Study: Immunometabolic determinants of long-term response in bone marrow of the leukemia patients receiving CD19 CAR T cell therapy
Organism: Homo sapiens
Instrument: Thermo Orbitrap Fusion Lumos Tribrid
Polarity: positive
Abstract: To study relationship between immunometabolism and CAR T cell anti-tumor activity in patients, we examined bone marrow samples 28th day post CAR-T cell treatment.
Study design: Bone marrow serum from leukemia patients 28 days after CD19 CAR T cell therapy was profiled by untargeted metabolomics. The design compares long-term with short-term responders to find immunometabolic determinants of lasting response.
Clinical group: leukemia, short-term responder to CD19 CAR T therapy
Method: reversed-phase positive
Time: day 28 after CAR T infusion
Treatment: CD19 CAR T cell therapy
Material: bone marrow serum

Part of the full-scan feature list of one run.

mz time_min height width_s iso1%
704.292 10.97 8.7e5 6 -
783.141 10.97 7.6e5 4 -
482.324 10.97 7.4e5 2 -
686.682 10.98 6.8e5 4 -
178.288 10.99 3.3e6 2 -
224.123 10.99 1.7e6 3 -
750.852 10.99 9.8e5 3 -
425.178 10.99 8.8e5 6 -
250.144 10.99 7.8e5 21 -
341.195 10.99 7.7e5 9 -
490.281 10.99 7.6e5 30 -
725.105 10.99 7.2e5 4 -
313.274 11.00 3.4e6 2 -
535.397 11.00 3.3e6 4 36
190.001 11.00 3.0e6 2 -
215.118 11.00 1.8e6 2 -
585.887 11.00 1.5e6 3 -
244.138 11.00 1.4e6 4 -
255.645 11.00 1.3e6 3 -
539.430 11.00 1.2e6 5 -
733.510 11.00 1.1e6 10 -
123.117 11.00 1.0e6 42 -
119.086 11.00 9.4e5 21 -
856.587 11.00 9.3e5 12 -
763.527 11.00 9.2e5 9 -
214.619 11.00 9.2e5 3 -
474.270 11.00 8.6e5 14 -
775.533 11.00 8.6e5 3 -
332.170 11.00 8.4e5 12 -
445.178 11.00 8.2e5 20 -
783.342 11.00 7.6e5 4 -
425.215 11.00 1.8e6 6 -
821.566 11.00 1.3e6 5 -
792.550 11.00 1.1e6 11 -
474.306 11.00 9.9e5 25 -
821.165 11.00 9.7e5 6 -
563.428 11.00 8.8e5 4 -
423.236 11.00 8.5e5 10 -
923.636 11.00 8.3e5 7 -
193.122 11.00 8.1e5 17 -
442.271 11.00 8.0e5 3 -
716.099 11.00 7.8e5 6 -
381.189 11.01 1.9e6 11 -
397.183 11.01 1.3e6 8 -
455.225 11.01 9.8e5 8 -
762.729 11.01 9.7e5 6 -
478.301 11.01 9.0e5 24 -
743.514 11.01 8.8e5 9 -
853.841 11.01 7.8e5 3 -
483.257 11.01 7.7e5 12 -
427.194 11.01 7.5e5 4 -
631.454 11.01 7.1e5 5 -
295.152 11.01 6.8e5 6 -
421.220 11.01 6.8e5 7 -
512.286 11.01 6.8e5 9 -
141.994 11.02 3.6e6 42 -
804.551 11.02 3.1e6 6 50
451.303 11.02 2.4e6 3 -
559.397 11.02 2.1e6 4 -
489.355 11.02 2.0e6 7 -
100.967 11.02 1.9e6 45 -
112.519 11.02 1.3e6 4 -
101.012 11.02 1.2e6 13 -
528.121 11.02 1.2e6 4 -
311.147 11.02 1.1e6 8 -
504.317 11.02 1.1e6 10 -
399.200 11.02 1.1e6 11 -
513.355 11.02 1.0e6 3 -
334.223 11.02 9.3e5 17 -
365.157 11.02 9.0e5 10 -
330.191 11.02 8.9e5 16 -
413.216 11.02 8.8e5 6 -
362.254 11.02 7.9e5 5 -
335.279 11.02 7.2e5 4 -
451.231 11.02 6.9e5 7 -
338.166 11.03 4.2e6 4 -
955.563 11.03 3.8e6 2 65
770.368 11.03 3.8e6 2 -
721.330 11.03 3.8e6 3 54
771.369 11.03 3.5e6 2 77
587.549 11.03 2.8e6 5 32
353.157 11.03 2.3e6 7 -
518.322 11.03 2.2e6 2 -
367.173 11.03 2.0e6 7 -
379.192 11.03 1.8e6 4 -
463.340 11.03 1.8e6 5 -
517.387 11.03 1.8e6 8 -
162.967 11.03 1.7e6 60 -
562.416 11.03 1.4e6 3 -
533.382 11.03 1.3e6 5 -
792.147 11.03 1.3e6 9 -
409.220 11.03 1.1e6 9 -
515.371 11.03 1.0e6 7 -
383.204 11.03 9.7e5 12 -
467.225 11.03 9.7e5 12 -
437.215 11.03 9.7e5 12 -
527.122 11.03 9.7e5 2 -
436.254 11.03 9.7e5 15 -
541.387 11.03 9.6e5 3 -
511.251 11.03 9.5e5 8 -
536.133 11.03 8.8e5 6 -
497.236 11.03 8.7e5 8 -
439.194 11.03 8.6e5 4 -
355.173 11.03 8.4e5 5 -
635.486 11.03 8.3e5 4 -
381.152 11.03 8.1e5 7 -
285.095 11.03 7.6e5 39 -
408.259 11.03 7.5e5 22 -
509.381 11.04 4.7e6 3 25
477.355 11.04 2.7e6 3 28
672.526 11.04 1.3e6 4 -
577.159 11.04 1.2e6 10 -
339.142 11.04 1.0e6 6 -
383.168 11.04 9.7e5 10 -
441.210 11.04 9.5e5 16 -
458.275 11.04 9.1e5 13 -
465.246 11.04 8.8e5 9 -
379.173 11.04 8.2e5 18 -
367.210 11.04 8.0e5 4 -
495.220 11.04 7.9e5 3 -
294.134 11.04 7.8e5 21 -
402.285 11.04 7.6e5 9 -
543.402 11.04 6.9e5 3 -
431.352 11.05 4.2e6 7 33
439.230 11.05 1.9e6 5 -
628.500 11.05 1.9e6 4 -
406.244 11.05 1.5e6 15 -
295.115 11.05 1.5e6 7 -
309.131 11.05 1.4e6 13 -
455.373 11.05 1.4e6 3 -
453.210 11.05 1.3e6 6 -
423.199 11.05 9.6e5 15 -
409.184 11.05 8.9e5 12 -
369.189 11.05 8.7e5 5 -
754.124 11.05 8.7e5 8 -
365.194 11.05 8.5e5 4 -
351.178 11.05 8.3e5 18 -
483.221 11.05 8.2e5 4 -
109.065 11.05 7.1e5 35 -
832.580 11.06 1.7e6 30 -
411.199 11.06 1.4e6 8 -
397.220 11.06 9.0e5 9 -
724.906 11.06 8.8e5 4 -
575.467 11.06 8.7e5 7 -
812.361 11.06 8.4e5 6 -
467.262 11.06 8.0e5 6 -
584.473 11.07 2.5e6 6 -
514.241 11.07 1.9e6 3 45
762.528 11.07 1.7e6 7 -
112.519 11.07 1.4e6 3 -
487.340 11.07 1.2e6 6 -
812.563 11.07 1.2e6 4 -
841.781 11.07 1.1e6 5 -
453.334 11.07 1.1e6 5 -
535.133 11.07 7.7e5 5 -
469.241 11.07 7.2e5 6 -
141.989 11.07 6.9e5 84 -
117.970 11.08 7.7e5 68 -
689.521 11.09 3.5e6 3 -
537.890 11.09 2.3e6 2 -
191.996 11.09 1.8e6 5 -
373.252 11.09 1.6e6 3 -
224.123 11.09 1.0e6 4 -
607.411 11.09 9.6e5 2 -
523.290 11.09 9.0e5 6 -
597.387 11.09 7.8e5 3 -
223.625 11.09 7.6e5 4 -
480.249 11.10 5.7e6 3 -
718.480 11.10 5.6e6 3 48
780.552 11.10 5.6e6 57 44
239.237 11.10 4.8e6 5 -
190.001 11.10 4.8e6 5 -
683.543 11.10 4.5e6 3 -
380.257 11.10 4.1e6 3 48
429.229 11.10 3.6e6 4 31
504.265 11.10 3.5e6 5 31
479.251 11.10 3.4e6 3 -
174.957 11.10 3.1e6 3 -
596.349 11.10 2.9e6 3 -
177.952 11.10 2.8e6 2 -
456.287 11.10 2.5e6 2 63
585.386 11.10 2.5e6 3 91
358.244 11.10 2.5e6 3 -
503.267 11.10 2.5e6 6 -
255.646 11.10 2.0e6 5 -
285.909 11.10 1.9e6 7 -
595.350 11.10 1.9e6 2 -
442.272 11.10 1.8e6 3 87
379.757 11.10 1.8e6 3 -
408.716 11.10 1.5e6 3 -
176.953 11.10 1.5e6 2 -
523.383 11.10 1.5e6 2 -
545.292 11.10 1.4e6 4 -
574.394 11.10 1.4e6 3 -
553.341 11.10 1.4e6 3 -
257.247 11.10 1.4e6 3 -
717.481 11.10 1.3e6 3 -
750.024 11.10 1.3e6 3 -
597.888 11.10 1.3e6 3 -
455.788 11.10 1.3e6 2 -
406.212 11.10 1.2e6 3 -
428.230 11.10 1.2e6 5 -
763.028 11.10 1.1e6 19 -
403.357 11.10 1.0e6 4 -
584.884 11.10 1.0e6 4 -
195.978 11.10 1.0e6 4 -
158.973 11.10 9.3e5 4 -
478.329 11.10 9.1e5 3 -
506.280 11.10 8.9e5 3 -
473.362 11.10 8.8e5 3 -
454.272 11.10 7.5e5 4 -
573.452 11.10 6.8e5 3 -
750.523 11.11 2.3e6 5 73
830.569 11.11 1.8e6 22 -
457.350 11.11 1.2e6 5 -
214.619 11.11 1.2e6 4 -
493.389 11.11 1.2e6 9 -
279.232 11.11 1.1e6 16 -
215.118 11.11 9.2e5 4 -
256.643 11.11 8.4e5 3 -
856.586 11.11 7.6e5 5 -
821.368 11.11 7.2e5 5 -
475.378 11.11 6.8e5 15 -
282.279 11.12 5.4e6 3 -
831.572 11.12 1.8e6 15 -
685.436 11.12 9.9e5 5 -
480.426 11.12 9.5e5 6 -
497.272 11.12 9.2e5 11 -
523.325 11.12 8.7e5 6 -
132.531 11.12 8.0e5 5 -
535.397 11.13 3.1e6 3 38
540.447 11.13 2.1e6 6 -
736.514 11.13 1.6e6 9 -
461.361 11.13 1.3e6 14 -
496.421 11.14 2.7e6 5 32
100.014 11.14 2.5e6 47 -
879.607 11.14 1.5e6 8 -
501.394 11.14 1.4e6 9 -
447.347 11.14 1.4e6 6 -
774.536 11.14 1.4e6 12 -
541.386 11.14 1.2e6 4 -
803.757 11.14 1.1e6 7 -
786.347 11.14 1.0e6 11 -
736.313 11.14 1.0e6 2 -
794.752 11.14 8.9e5 4 -
548.613 11.15 2.1e6 3 -
689.485 11.15 1.4e6 3 -
696.986 11.15 1.1e6 5 -
736.715 11.15 1.0e6 6 -
824.170 11.15 1.0e6 9 -
757.128 11.15 1.0e6 7 -
354.337 11.15 9.4e5 3 -
484.436 11.15 9.0e5 10 -
795.152 11.15 8.7e5 7 -
926.636 11.15 8.3e5 4 -
334.912 11.15 8.1e5 15 -
439.379 11.15 7.7e5 5 -
746.512 11.15 7.3e5 13 -
482.405 11.15 6.9e5 3 -
452.395 11.16 2.5e6 5 27
142.991 11.16 1.5e6 52 -
748.322 11.16 1.4e6 8 -
727.709 11.16 1.2e6 2 -
850.585 11.16 1.2e6 13 -
794.549 11.16 1.1e6 13 -
698.489 11.16 1.1e6 6 -
101.011 11.16 9.6e5 6 -
783.343 11.16 8.1e5 3 -
186.981 11.17 5.6e6 53 -
143.959 11.17 2.4e6 80 -
143.981 11.17 1.8e6 88 -
290.160 11.17 1.7e6 28 -
756.927 11.17 1.6e6 5 -
794.951 11.17 1.6e6 11 -
765.530 11.17 1.6e6 5 -
408.369 11.17 1.6e6 6 -
372.252 11.17 1.1e6 8 -
786.547 11.17 1.0e6 3 -
803.556 11.17 9.2e5 5 -
803.957 11.17 9.1e5 3 -
721.668 11.17 8.5e5 6 -
481.241 11.17 8.3e5 6 -
355.070 11.18 5.9e6 3 24
227.627 11.18 4.4e6 4 -
178.288 11.18 4.2e6 5 -
228.126 11.18 3.4e6 3 -
582.207 11.18 2.8e6 3 -
372.751 11.18 2.5e6 7 -
223.064 11.18 1.9e6 3 -
248.059 11.18 1.7e6 2 -
228.625 11.18 1.7e6 3 -
756.726 11.18 1.5e6 6 -
753.523 11.18 1.5e6 6 -
537.150 11.18 1.4e6 2 -
519.139 11.18 1.2e6 2 -
739.516 11.18 1.2e6 12 -
718.903 11.18 1.2e6 8 -
562.148 11.18 1.1e6 3 -
770.033 11.18 1.0e6 10 -
715.901 11.18 9.0e5 4 -
736.113 11.18 7.5e5 6 -
724.705 11.18 7.4e5 4 -
364.342 11.18 7.3e5 5 -
265.253 11.18 4.5e6 4 -
140.996 11.18 3.4e6 81 -
414.218 11.18 2.8e6 3 -
338.157 11.18 2.4e6 4 -
379.283 11.18 2.2e6 4 -
413.219 11.18 2.0e6 4 -
396.199 11.18 1.8e6 3 -
613.444 11.18 1.8e6 3 -
339.289 11.18 1.6e6 4 -
253.105 11.18 1.2e6 17 -
774.337 11.18 1.2e6 10 -
591.462 11.18 9.9e5 10 -
707.095 11.18 9.7e5 3 -
188.979 11.18 9.6e5 19 -
868.603 11.18 9.1e5 8 -
706.492 11.18 9.0e5 6 -
436.400 11.18 8.5e5 6 -
633.470 11.18 8.5e5 5 -
185.989 11.18 8.0e5 49 -
762.861 11.18 8.0e5 3 -
344.139 11.18 7.8e5 2 -
747.722 11.18 6.9e5 9 -
795.354 11.19 1.4e6 4 -
537.414 11.19 1.4e6 13 -
882.608 11.19 1.4e6 9 -
786.146 11.19 1.2e6 12 -
783.142 11.19 9.6e5 6 -
288.181 11.19 8.8e5 29 -
559.397 11.19 8.4e5 6 -
680.679 11.19 8.2e5 6 -
785.744 11.19 7.4e5 9 -
131.533 11.20 1.5e6 18 -
748.123 11.20 1.5e6 10 -
739.317 11.20 1.5e6 8 -
739.117 11.20 1.2e6 5 -
101.011 11.20 1.1e6 10 -
809.815 11.20 1.0e6 10 -
777.140 11.20 9.8e5 14 -
136.022 11.20 9.5e5 12 -
835.978 11.20 8.9e5 9 -
780.039 11.20 7.2e5 5 -
112.519 11.21 1.2e6 3 -
718.703 11.21 1.1e6 7 -
894.119 11.21 7.6e5 5 -
832.776 11.21 7.4e5 5 -
460.204 11.21 7.2e5 4 -
126.136 11.21 6.9e5 16 -
514.241 11.22 4.8e6 2 38
504.265 11.22 1.8e6 5 -
777.540 11.22 1.6e6 11 -
785.945 11.22 1.4e6 6 -
846.590 11.22 1.3e6 9 -
738.847 11.22 1.2e6 4 -
833.578 11.22 1.1e6 8 -
844.582 11.22 1.1e6 18 -
718.500 11.22 1.0e6 8 -
823.970 11.22 9.6e5 7 -
488.285 11.22 9.3e5 9 -
853.591 11.22 7.8e5 5 -
596.350 11.23 2.7e6 3 -
539.430 11.23 2.4e6 3 -
835.581 11.23 1.5e6 17 -
664.458 11.23 1.4e6 28 -
798.810 11.23 1.2e6 5 -
824.576 11.23 1.1e6 9 -
727.508 11.23 8.9e5 12 -
405.373 11.23 8.8e5 2 -
709.516 11.23 8.8e5 15 -
503.410 11.24 2.8e6 5 50
556.457 11.24 1.8e6 4 -
806.760 11.24 1.4e6 6 -
747.922 11.24 1.3e6 11 -
806.360 11.24 1.2e6 8 -
391.357 11.24 1.1e6 3 -
815.164 11.24 1.0e6 6 -
584.489 11.24 9.8e5 4 -
787.547 11.24 8.8e5 5 -
165.091 11.24 7.8e5 10 -
701.494 11.24 7.3e5 4 -
491.371 11.25 4.3e6 6 32
526.307 11.25 2.8e6 3 33
433.368 11.25 2.4e6 6 33
226.180 11.25 2.0e6 3 -
525.308 11.25 1.5e6 4 -
738.512 11.25 1.2e6 9 -
710.098 11.25 1.0e6 6 -
209.154 11.25 9.1e5 9 -
745.851 11.25 8.8e5 10 -
706.826 11.25 8.1e5 5 -
451.378 11.25 7.6e5 4 -
709.696 11.25 7.5e5 10 -
114.017 11.25 7.5e5 7 -
415.357 11.26 2.3e6 4 -
768.535 11.26 1.8e6 7 -
788.949 11.26 1.4e6 10 -
299.258 11.26 1.4e6 2 -
281.248 11.26 1.3e6 2 -
